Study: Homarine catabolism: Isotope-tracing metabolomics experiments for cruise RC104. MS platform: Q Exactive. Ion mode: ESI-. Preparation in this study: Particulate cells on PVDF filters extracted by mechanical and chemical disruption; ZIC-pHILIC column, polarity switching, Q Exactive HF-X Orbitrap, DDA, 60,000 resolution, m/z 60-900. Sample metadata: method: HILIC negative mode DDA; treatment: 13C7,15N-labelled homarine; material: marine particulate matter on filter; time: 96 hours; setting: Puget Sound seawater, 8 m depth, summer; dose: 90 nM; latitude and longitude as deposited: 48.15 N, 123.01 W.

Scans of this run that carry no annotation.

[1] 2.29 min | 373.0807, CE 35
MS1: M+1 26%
79.9561:4 80.9154:1 96.9588:100 218.2590:3 373.0809:15

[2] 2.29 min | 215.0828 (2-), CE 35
59.0126:2 66.9648:2 69.0333:2 71.0490:2 79.9561:100 85.0283:2 95.9510:14 96.9588:80 215.0833:31 297.1163:2

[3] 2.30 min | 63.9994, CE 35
50.1145:2 56.0465:3 56.8464:2 60.9919:2 63.9994:100

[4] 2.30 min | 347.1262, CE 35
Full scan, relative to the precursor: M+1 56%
59.0126:71 83.0488:82 97.0647:50 99.0439:49 111.0437:64 123.0805:94 161.0962:54 167.0702:92 248.9729:57 311.1502:100

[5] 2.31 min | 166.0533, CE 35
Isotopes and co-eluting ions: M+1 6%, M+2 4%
79.9561:48 80.9639:4 166.0534:100

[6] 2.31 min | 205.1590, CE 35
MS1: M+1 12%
56.9945:3 59.0127:1 59.9840:1 79.9561:1 96.9589:1 133.0646:1 161.0964:2 166.0534:2 205.1592:100

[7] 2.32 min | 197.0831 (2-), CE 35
59.0126:8 79.9561:99 95.9510:19 96.9588:100 109.0647:7 135.0804:18 148.9904:7 153.0911:37 179.1069:12 197.0823:93

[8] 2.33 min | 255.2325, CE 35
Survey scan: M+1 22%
109.0645:1 125.0597:1 175.1120:1 255.2327:100

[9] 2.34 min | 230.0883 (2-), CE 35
59.0126:10 71.0490:4 79.9561:80 95.9511:4 96.9589:100 115.0389:7 230.0885:43 345.1383:4 373.1318:5 401.1634:4

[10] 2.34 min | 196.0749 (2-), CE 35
79.9561:100 94.0286:2 95.9510:5 96.9588:52 108.0442:14 152.0344:9 196.0752:18 214.3018:2 214.3150:5 221.0486:3

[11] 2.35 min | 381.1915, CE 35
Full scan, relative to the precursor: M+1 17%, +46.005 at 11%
59.0126:56 95.0489:29 109.0646:60 111.0440:24 115.0389:67 121.0647:29 123.0441:33 145.0495:60 363.1820:26 381.1918:100

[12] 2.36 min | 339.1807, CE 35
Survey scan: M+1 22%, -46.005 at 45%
59.0126:20 69.0333:32 83.0489:29 85.0282:23 95.0489:19 97.0648:16 122.9746:21 123.0804:19 135.0804:31 339.1808:100

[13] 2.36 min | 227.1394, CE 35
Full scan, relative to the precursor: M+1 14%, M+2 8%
57.0334:8 59.0126:6 82.0649:12 96.9587:8 112.0756:6 114.0548:63 165.0911:9 183.1018:7 215.1277:10 227.1396:100

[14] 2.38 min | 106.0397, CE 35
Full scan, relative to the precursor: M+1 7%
59.9953:3 64.0180:11 65.0132:14 79.0289:1 106.0398:100

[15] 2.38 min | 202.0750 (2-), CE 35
79.9561:87 88.0391:4 95.9510:15 96.9588:100 158.0485:2 158.1371:2 202.0751:34 245.0849:2 271.1008:3 291.0906:3

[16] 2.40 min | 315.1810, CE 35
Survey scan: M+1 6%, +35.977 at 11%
83.0489:8 85.0282:5 111.0802:6 113.0596:4 123.0803:17 129.0545:5 139.0753:4 141.0546:5 167.0703:5 315.1812:100

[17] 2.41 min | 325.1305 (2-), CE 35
71.0126:2 79.9561:18 80.9639:9 122.9746:3 164.9855:2 209.0120:17 225.0070:5 317.0546:19 325.1307:100 581.1906:3

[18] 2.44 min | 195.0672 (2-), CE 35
79.9561:100 95.9510:4 96.9589:63 103.9190:14 108.0443:8 151.0755:6 151.1118:4 152.0344:5 176.9287:7 195.0672:21

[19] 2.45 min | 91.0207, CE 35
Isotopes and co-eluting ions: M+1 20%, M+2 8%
50.0024:17 59.0126:3 59.9661:15 62.0004:1 64.0180:4 74.9895:100 75.9610:17 76.9687:3 78.9262:1 91.0208:52

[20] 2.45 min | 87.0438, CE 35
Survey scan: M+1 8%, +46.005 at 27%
52.9517:2 64.9217:2 81.9499:3 87.0439:100

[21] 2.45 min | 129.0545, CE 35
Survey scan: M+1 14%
64.9918:18 83.0488:29 85.0645:100 111.0440:43 129.0545:80

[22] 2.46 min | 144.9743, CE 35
58.0191:7 77.0132:11 99.0800:8 100.9245:15 115.9072:8 118.0399:100 124.9702:11 144.9764:11

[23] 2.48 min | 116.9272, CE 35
71.0490:1 73.0283:2 90.0085:1 99.9245:20 116.9273:100

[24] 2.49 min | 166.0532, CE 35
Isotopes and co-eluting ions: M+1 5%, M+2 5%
79.9561:46 80.9639:4 123.0804:1 166.0533:100

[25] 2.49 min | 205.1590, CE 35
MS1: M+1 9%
56.9945:5 59.9840:1 79.9561:1 125.8985:1 166.0535:4 189.1276:1 205.1591:100

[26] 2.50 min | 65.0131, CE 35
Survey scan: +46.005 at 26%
64.0055:2 64.9689:2 64.9883:1 65.0133:100

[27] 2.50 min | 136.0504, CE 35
58.9117:30 63.9611:43 64.9688:30 65.0132:35 84.1103:37 93.0332:40 108.0441:36 109.0395:41 118.0399:48 136.0505:100

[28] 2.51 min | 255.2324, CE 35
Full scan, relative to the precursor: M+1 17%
219.1456:1 255.2326:100

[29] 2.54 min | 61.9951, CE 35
60.9919:1 61.9871:100 61.9952:46

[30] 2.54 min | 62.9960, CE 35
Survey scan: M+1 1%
60.9918:1 62.9961:100

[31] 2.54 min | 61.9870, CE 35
60.9919:1 61.9871:100 61.9952:46

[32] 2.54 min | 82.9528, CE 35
66.9580:5 82.9529:100

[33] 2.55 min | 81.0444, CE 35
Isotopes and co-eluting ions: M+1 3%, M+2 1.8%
64.0180:6 65.0132:17 81.0445:100

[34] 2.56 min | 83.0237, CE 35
66.9580:33 83.0238:100

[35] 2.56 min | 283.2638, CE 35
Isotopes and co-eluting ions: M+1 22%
283.2640:100

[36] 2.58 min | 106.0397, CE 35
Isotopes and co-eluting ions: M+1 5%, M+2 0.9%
59.9953:4 64.0180:9 65.0133:14 79.0289:1 106.0398:100

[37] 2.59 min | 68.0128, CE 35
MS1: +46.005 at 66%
50.0024:39 52.3318:1 61.0090:1 61.3270:1 65.9973:2 68.0129:100

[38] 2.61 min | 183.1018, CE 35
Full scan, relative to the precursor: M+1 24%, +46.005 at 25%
59.0126:41 71.0125:28 76.9900:54 121.0645:49 139.0752:51 142.9620:28 143.0477:45 156.0555:32 165.0908:28 183.1021:100

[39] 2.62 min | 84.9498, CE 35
57.0333:1 68.9550:4 84.9499:100

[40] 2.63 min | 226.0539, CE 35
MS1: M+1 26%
57.0333:99 64.9690:4 76.9207:3 92.0492:10 95.0828:3 115.1130:3 141.0005:30 156.0115:100 222.1350:9 226.0538:61

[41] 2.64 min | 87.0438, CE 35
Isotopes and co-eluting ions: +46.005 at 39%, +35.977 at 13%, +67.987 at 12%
55.7987:3 63.2622:3 79.3167:3 87.0438:100

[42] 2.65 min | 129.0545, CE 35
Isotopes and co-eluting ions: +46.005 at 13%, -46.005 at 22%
85.0646:100 91.9735:26 92.9218:23 97.9918:31 129.0545:64

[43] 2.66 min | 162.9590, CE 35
56.9945:100 65.0133:3 82.0399:4 98.9300:3 121.0507:16 122.9664:43 135.0442:2 136.0507:4 140.9771:25 162.9591:9

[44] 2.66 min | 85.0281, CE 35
55.0177:11 68.9550:100 85.0282:99

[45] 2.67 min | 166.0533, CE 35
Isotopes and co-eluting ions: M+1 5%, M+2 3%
79.9561:47 80.9639:4 166.0534:100

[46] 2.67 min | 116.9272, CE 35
71.0489:1 73.0282:2 90.0085:1 99.9245:20 116.9273:100

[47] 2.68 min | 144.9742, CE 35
99.0803:44 103.1421:15 118.0399:100

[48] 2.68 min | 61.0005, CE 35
60.9918:100

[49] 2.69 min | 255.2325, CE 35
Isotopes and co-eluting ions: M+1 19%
218.9349:1 255.2327:100

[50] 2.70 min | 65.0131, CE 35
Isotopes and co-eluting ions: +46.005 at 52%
52.9706:1 59.0571:1 65.0133:100

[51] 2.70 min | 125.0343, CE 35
61.9304:1 63.0471:1 65.9973:1 69.0332:1 79.9561:3 96.9588:100 97.0282:2 125.0345:29

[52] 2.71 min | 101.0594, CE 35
55.9126:3 56.9945:39 58.0285:7 59.0321:3 60.9918:20 84.9499:4 101.0595:100

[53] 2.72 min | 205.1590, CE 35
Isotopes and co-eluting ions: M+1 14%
56.9945:7 59.9840:2 72.9685:1 78.9178:1 161.0963:1 166.0534:4 189.1276:1 205.1591:100

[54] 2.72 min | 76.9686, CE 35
59.9661:3 59.9840:5 76.9688:100

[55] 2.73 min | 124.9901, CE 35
58.0285:1 65.9972:2 79.9561:3 81.0333:1 96.9588:100 97.0281:2 97.0647:1 113.9415:1 124.9902:49

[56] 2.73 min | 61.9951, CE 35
60.9919:1 61.9871:100 61.9952:46

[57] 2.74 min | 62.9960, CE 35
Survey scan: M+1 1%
60.9919:1 62.9961:100

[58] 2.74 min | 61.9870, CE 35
60.9919:1 61.9871:100 61.9952:45

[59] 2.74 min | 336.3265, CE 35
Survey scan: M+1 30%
58.0285:3 188.9379:2 223.0809:4 292.1292:2 295.9060:3 336.3271:100

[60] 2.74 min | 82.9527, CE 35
66.9579:5 82.9528:100

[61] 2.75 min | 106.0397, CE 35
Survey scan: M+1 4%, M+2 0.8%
59.9952:2 64.0180:11 65.0133:13 70.0862:1 79.0287:1 80.0448:1 98.0192:1 106.0398:100

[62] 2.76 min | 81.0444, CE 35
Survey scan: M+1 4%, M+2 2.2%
64.0180:6 65.0133:17 81.0445:100

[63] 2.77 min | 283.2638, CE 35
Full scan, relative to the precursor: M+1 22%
283.2638:100

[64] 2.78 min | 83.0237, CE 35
66.9580:29 83.0238:100

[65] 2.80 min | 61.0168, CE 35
60.9918:100

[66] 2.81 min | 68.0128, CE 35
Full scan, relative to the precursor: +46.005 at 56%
50.0024:28 55.3539:1 59.1485:1 62.0847:1 65.9973:3 68.0129:100

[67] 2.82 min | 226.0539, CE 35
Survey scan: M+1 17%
57.0333:96 61.9872:4 63.9611:4 64.9690:4 92.0492:9 93.0332:3 141.0005:34 156.0115:100 220.1237:5 226.0539:59

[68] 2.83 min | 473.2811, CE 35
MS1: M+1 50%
53.9606:1 61.8878:1 95.9752:1 112.9723:1 205.1592:7 275.9902:1 457.2506:5 470.9852:1 473.2824:100

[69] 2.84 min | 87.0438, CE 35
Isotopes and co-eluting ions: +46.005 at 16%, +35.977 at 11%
75.8811:3 87.0439:100

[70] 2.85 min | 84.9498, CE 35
57.0333:1 68.9550:5 84.9499:100

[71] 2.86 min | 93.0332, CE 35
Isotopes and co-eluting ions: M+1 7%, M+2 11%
65.0133:3 65.0384:1 65.9972:1 73.0103:3 74.9895:1 93.0333:100

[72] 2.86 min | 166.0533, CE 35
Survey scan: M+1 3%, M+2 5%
79.9561:46 80.9639:4 166.0534:100

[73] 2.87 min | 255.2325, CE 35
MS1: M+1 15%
255.2327:100

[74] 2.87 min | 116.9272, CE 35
71.0490:1 73.0283:1 90.0085:1 99.9245:19 116.9273:100

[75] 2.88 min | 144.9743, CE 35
61.0496:11 73.0846:10 99.0803:14 118.0398:100 119.9281:11 140.8347:11

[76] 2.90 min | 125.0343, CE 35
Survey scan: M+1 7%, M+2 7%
65.9973:1 79.9561:1 81.0332:2 96.9589:100 97.0282:2 125.0346:40

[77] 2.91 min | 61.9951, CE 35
60.9919:1 61.9871:100 61.9952:45

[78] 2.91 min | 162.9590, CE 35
56.9946:100 82.0399:4 100.9845:2 121.0396:2 121.0508:13 122.9664:43 135.0440:2 136.0508:3 140.9771:32 162.9592:9

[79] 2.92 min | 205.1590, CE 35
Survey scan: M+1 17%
56.9945:6 59.9840:2 78.9176:1 166.0535:4 189.1278:1 205.1591:100

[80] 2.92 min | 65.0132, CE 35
56.9771:1 57.9766:1 65.0133:100

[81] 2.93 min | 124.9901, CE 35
79.9561:3 81.0333:2 83.0490:1 87.1132:1 96.9588:100 97.0281:2 124.9903:50

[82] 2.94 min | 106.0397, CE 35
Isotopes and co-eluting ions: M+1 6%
59.9953:2 64.0180:11 65.0133:13 79.0290:1 106.0398:100

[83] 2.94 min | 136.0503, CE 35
55.8980:28 58.8986:28 65.9974:31 78.9471:30 78.9940:27 96.0316:41 100.9627:26 109.0397:35 118.0399:46 136.0507:100

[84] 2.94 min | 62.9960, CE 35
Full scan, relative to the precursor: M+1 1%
62.9961:100

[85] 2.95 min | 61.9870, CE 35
60.9919:1 61.9871:100 61.9952:47

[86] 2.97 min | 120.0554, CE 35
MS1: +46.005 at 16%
57.9545:2 65.0133:2 65.9971:3 79.0289:3 79.9561:5 93.0335:3 120.0555:100

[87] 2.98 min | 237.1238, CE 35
52.9687:1 193.1339:7 220.6951:2 237.1241:100

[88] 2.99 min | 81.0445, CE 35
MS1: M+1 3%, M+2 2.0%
64.0180:6 65.0133:19 81.0445:100

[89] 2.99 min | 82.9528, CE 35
66.9580:5 82.9529:100

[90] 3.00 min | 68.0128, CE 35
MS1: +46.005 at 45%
50.0024:44 60.4432:2 65.9973:2 68.0129:100

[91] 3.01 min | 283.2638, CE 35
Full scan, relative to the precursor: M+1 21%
283.2640:100

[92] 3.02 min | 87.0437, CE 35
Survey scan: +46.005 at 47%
69.9510:2 70.0371:2 79.9045:3 87.0438:100

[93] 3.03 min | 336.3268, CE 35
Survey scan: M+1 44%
58.0285:5 76.8902:2 83.0127:2 96.9261:2 110.0996:2 142.8132:2 155.1221:2 223.0733:4 223.8509:2 336.3271:100

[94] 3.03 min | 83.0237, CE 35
66.9580:36 83.0238:100

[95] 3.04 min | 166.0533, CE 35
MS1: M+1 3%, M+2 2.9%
79.9561:45 80.9639:4 166.0535:100

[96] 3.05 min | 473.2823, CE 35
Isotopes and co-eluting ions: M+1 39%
69.0018:1 155.8918:1 160.8512:1 192.8348:1 205.1591:7 222.8458:2 224.0879:1 239.0924:1 457.2514:6 473.2827:100

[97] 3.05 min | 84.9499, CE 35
68.9550:5 84.9499:100

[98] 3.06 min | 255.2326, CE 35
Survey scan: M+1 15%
255.2326:100

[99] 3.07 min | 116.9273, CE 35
59.0126:1 71.0125:1 73.0282:2 90.0084:1 99.9245:19 116.9273:100

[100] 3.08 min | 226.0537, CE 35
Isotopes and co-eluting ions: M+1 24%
57.0333:96 61.9872:4 63.9430:4 63.9612:4 92.0494:12 93.0334:5 141.0004:33 156.0114:100 186.0165:5 226.0539:69

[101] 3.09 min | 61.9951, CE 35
60.9919:1 61.9871:100 61.9952:39

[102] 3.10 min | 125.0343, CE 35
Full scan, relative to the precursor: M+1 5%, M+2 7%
52.9444:1 69.0333:2 79.9559:2 87.0300:1 88.8931:1 96.9588:100 97.0281:1 125.0344:38

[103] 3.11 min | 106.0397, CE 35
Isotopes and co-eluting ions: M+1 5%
59.9953:1 64.0180:11 65.0133:14 106.0398:100

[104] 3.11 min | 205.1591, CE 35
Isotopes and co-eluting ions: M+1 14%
56.9946:6 59.9841:1 78.9176:1 166.0534:4 189.1277:1 205.1591:100

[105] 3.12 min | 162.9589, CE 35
56.9945:100 65.0134:2 82.0398:4 118.9915:2 120.0554:2 121.0508:16 122.9663:41 136.0507:5 140.9770:28 162.9591:9

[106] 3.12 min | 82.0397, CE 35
65.9972:9 66.0084:7 66.0166:5 66.9579:10 82.0397:100

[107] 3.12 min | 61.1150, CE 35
60.9918:100

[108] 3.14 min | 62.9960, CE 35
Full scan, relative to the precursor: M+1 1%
60.9919:1 62.9961:100

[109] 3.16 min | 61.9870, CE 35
60.9918:1 61.9871:100 61.9952:46

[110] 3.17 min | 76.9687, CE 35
59.9661:4 59.9841:6 76.9688:100

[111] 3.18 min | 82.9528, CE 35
66.9579:5 82.9528:100

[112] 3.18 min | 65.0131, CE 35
64.0054:2 64.9672:1 64.9690:2 65.0133:100

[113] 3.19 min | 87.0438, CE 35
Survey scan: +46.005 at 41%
54.3661:2 58.5417:2 64.1790:2 64.7846:3 69.7208:3 72.7835:3 72.8518:2 75.4561:2 79.5476:2 87.0438:100

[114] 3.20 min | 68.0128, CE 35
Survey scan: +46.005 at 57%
50.0024:37 55.9620:1 57.4616:2 64.4233:2 65.9973:3 66.4008:2 68.0129:100

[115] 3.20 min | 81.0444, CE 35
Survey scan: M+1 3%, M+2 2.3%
64.0181:5 65.0133:21 81.0445:100

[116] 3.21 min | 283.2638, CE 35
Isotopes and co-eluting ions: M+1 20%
283.2640:100

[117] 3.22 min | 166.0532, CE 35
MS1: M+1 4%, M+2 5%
79.9561:46 80.9639:4 166.0535:100

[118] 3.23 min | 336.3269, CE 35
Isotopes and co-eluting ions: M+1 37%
58.0285:5 73.9756:2 93.8972:2 117.1462:2 127.1339:2 136.0272:2 165.0635:2 286.0218:2 325.7616:2 336.3271:100
